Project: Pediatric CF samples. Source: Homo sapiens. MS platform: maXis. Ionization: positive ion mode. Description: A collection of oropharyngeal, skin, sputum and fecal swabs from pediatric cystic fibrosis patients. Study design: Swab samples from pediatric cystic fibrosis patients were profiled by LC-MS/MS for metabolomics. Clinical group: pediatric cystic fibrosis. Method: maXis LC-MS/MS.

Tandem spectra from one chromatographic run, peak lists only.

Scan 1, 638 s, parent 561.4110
98.0719 6
120.1004 5
138.1346 4
151.1144 6
185.1504 5
188.1483 4
195.1221 7
217.1244 6
226.2239 5
254.0542 6
255.0271 4
255.2290 8
261.1050 5
267.2722 5
275.1226 7
282.2694 5
298.2481 4
303.1928 5
319.1907 6
319.2151 6
325.2012 7
506.3402 5
544.4601 5
559.3920 19
559.5118 65
561.4125 100

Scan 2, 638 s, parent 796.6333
88.0441 6
109.1027 5
117.0875 6
121.1037 7
135.0793 5
151.1109 5
174.9342 6
176.1443 5
185.0725 5
185.1152 7
189.1116 5
207.0939 4
215.1809 5
245.2278 9
262.2531 5
267.1657 5
303.1524 5
310.2779 8
312.2941 7
326.7802 6
336.2376 5
336.3425 5
337.1173 5
338.0968 5
403.2074 5
425.3034 8
442.2714 5
531.3615 6
655.5123 8
692.4660 5
792.6412 5
793.5386 6
793.6677 6
794.5248 8
794.6116 9
796.6378 100

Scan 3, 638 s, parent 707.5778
91.0549 4
117.0918 4
133.0264 4
133.0830 4
227.1994 14
234.9312 3
245.0903 4
261.1096 3
279.2392 3
283.2610 9
284.2710 4
287.2044 4
291.2190 4
293.1751 5
310.2729 4
311.2875 10
312.3015 11
313.2978 3
337.1036 8
338.3116 3
341.2863 4
364.6853 3
365.1370 100
366.1411 18
398.3827 4
400.2759 3
409.7742 4
421.2518 5
519.3948 3
531.4253 3
545.3586 4
563.3765 4
704.5135 4
705.4777 6
705.5582 9
707.5771 55

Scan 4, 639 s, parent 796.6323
99.0802 9
117.0914 7
133.0912 7
151.1155 11
161.1279 9
184.0690 8
213.1763 7
227.2322 6
262.2556 11
266.2664 9
287.3289 7
309.2808 19
310.2796 6
311.2948 17
313.2457 8
329.2005 6
337.0977 9
359.2867 6
385.2226 6
407.3189 6
438.2835 10
459.2611 7
492.8417 7
501.3170 12
553.3305 7
658.4545 9
661.4217 7
725.4785 7
725.6545 6
793.4670 7
793.5767 13
793.6421 11
794.4048 7
794.5920 9
794.6828 8
796.6302 100

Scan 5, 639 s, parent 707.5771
97.0621 4
105.0696 8
117.0927 4
158.9523 5
165.1272 3
177.1630 4
184.9777 4
186.1215 5
200.1380 4
226.9556 4
227.1980 15
230.1358 4
231.0926 5
243.0958 5
261.1531 5
277.2162 4
283.2594 5
285.2518 4
309.2315 4
311.1804 4
311.2907 19
327.2232 4
365.1356 100
366.1380 19
366.2767 5
419.1865 4
472.3789 4
561.4142 4
629.4155 4
641.4539 4
641.5063 9
643.5043 4
649.5417 4
692.5109 4
705.5067 10
707.5786 47

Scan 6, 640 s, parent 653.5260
99.0433 2
149.0571 2
151.1126 4
166.0951 2
255.2174 3
256.2444 3
282.2789 3
317.2151 5
337.1040 100
338.1085 21
345.2386 7
361.2383 2
401.2331 3
411.3626 3
638.6063 2
650.5161 3
651.5217 7
653.5330 18

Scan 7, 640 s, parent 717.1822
83.0905 6
102.1031 5
117.0908 20
118.0941 7
133.0870 8
166.1259 6
173.1151 5
175.1320 23
177.1083 10
186.1210 12
233.1735 18
283.2635 100
284.2656 9
291.2156 10
305.2500 5
309.2267 7
309.2744 5
313.1983 5
337.1039 9
349.2588 7
367.2737 9
389.2525 6
398.2737 6
407.2920 7
409.2635 6
487.3186 4
500.3663 5
505.3480 6
521.4033 8
558.4131 5
621.4174 5
679.4664 5
714.5089 7
715.4710 9
715.5193 10
715.5843 7

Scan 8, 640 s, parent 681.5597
125.0999 3
131.0807 3
170.1259 2
173.1121 2
179.1405 3
199.1683 16
200.1794 3
205.1182 3
283.2596 4
297.2774 4
299.1300 2
337.1023 48
337.1759 2
338.1079 5
340.9299 2
341.2023 4
361.2373 4
365.1347 100
366.1395 18
367.1322 8
397.3775 2
401.2320 5
407.2598 2
429.2821 2
496.2624 2
525.3702 3
547.4335 3
554.3778 2
615.5167 2
678.5236 3
678.5856 3
678.6272 3
679.4553 3
679.4857 4
679.5373 9
681.5624 70

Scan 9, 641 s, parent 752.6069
109.1000 9
120.9622 7
135.1183 9
147.1180 13
151.1105 9
163.9927 6
173.1199 10
223.1697 9
227.1442 8
227.1993 13
260.2485 10
295.2009 6
299.2267 7
309.3518 7
310.2782 9
311.2880 20
324.2090 6
401.2689 12
408.3461 8
466.3978 7
473.3650 7
485.3650 7
499.3295 7
515.2424 9
554.3652 7
615.4915 10
650.5200 8
687.5461 10
697.4854 7
697.5323 7
735.5576 8
749.5359 12
749.5880 16
750.6018 13
750.6570 14
752.6011 100

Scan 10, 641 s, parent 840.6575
158.9149 8
158.9691 8
175.1411 10
178.1173 9
193.1216 9
255.2388 7
271.1238 8
283.2600 13
337.1050 8
365.1353 72
366.1396 19
422.3560 8
460.2073 10
499.3362 55
500.3405 23
501.3400 13
523.3645 8
525.4030 8
526.3699 17
527.3733 7
553.3605 9
561.4788 8
583.4350 8
660.5864 8
665.4173 8
699.9588 8
776.8945 9
793.5591 10
794.5487 13
795.5731 10
821.5445 8
837.5510 11
837.6449 12
837.6914 9
838.0916 8
840.6571 100

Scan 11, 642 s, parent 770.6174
123.1028 3
146.9798 3
153.0968 3
156.1003 3
161.1175 3
166.1320 3
175.1345 7
184.0707 4
203.1819 3
219.1678 3
229.1204 3
233.1697 4
250.2485 3
271.1285 3
283.2625 10
284.2296 3
284.2614 9
285.2638 6
303.1112 3
309.1974 5
315.2360 3
363.1761 3
400.2700 3
419.3214 3
423.3484 4
435.3148 3
441.3262 3
495.3192 3
505.3537 3
513.4166 3
621.4172 4
626.3732 3
726.2035 3
767.5885 8
768.6066 6
770.6211 100

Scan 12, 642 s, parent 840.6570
99.0844 12
125.1354 14
149.1301 15
207.1770 16
211.0734 14
233.1803 20
241.1509 12
245.1441 14
260.2026 12
280.1720 15
291.1635 13
291.2160 26
309.2800 31
312.2865 16
331.2098 12
338.1071 19
365.1347 91
366.1356 37
389.2551 23
409.2772 16
499.3422 92
500.3411 28
501.3881 13
525.3511 47
527.3876 12
551.8780 14
650.5072 13
753.5107 20
793.5547 39
794.5599 19
836.5494 15
837.5496 24
837.6564 17
837.7136 22
838.6458 16
840.6506 100
